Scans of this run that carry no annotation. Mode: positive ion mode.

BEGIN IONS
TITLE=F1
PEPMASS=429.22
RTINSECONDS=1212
341.13 19
358.30 12
358.93 100
END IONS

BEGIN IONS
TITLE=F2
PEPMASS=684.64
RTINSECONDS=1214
325.21 5
341.15 11
355.31 20
358.87 47
429.19 100
END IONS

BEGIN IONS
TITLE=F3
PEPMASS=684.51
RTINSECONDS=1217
325.11 5
341.16 11
355.29 22
358.93 49
429.20 100
END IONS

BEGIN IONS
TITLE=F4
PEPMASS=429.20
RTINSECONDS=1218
341.12 18
358.36 19
358.98 100
END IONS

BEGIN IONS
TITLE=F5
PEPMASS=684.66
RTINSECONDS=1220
325.09 5
341.13 9
355.20 20
358.89 44
429.26 100
END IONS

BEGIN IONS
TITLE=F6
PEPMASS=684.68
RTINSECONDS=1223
325.15 5
341.13 10
355.27 21
358.88 45
429.31 100
END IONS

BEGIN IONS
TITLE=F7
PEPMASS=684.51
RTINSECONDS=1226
325.18 5
341.11 10
355.27 18
358.95 46
429.21 100
END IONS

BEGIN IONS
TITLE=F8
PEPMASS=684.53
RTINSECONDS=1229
325.03 4
341.13 10
355.17 19
358.90 46
429.24 100
END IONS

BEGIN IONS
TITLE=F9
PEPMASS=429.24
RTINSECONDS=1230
341.14 20
358.31 13
358.96 100
END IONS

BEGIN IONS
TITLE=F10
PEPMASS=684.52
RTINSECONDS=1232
325.23 5
341.16 9
355.18 19
358.95 46
429.29 100
END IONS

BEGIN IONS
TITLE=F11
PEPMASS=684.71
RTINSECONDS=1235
325.19 5
341.12 10
355.23 18
358.91 45
429.24 100
END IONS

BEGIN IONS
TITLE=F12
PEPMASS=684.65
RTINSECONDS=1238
325.12 5
341.17 9
355.24 19
358.91 48
429.24 100
END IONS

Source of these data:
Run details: run type: standard; material: 6,8-diprenylgenistein
Data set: Cudrania Other Instrument
Keywords: Cudrania
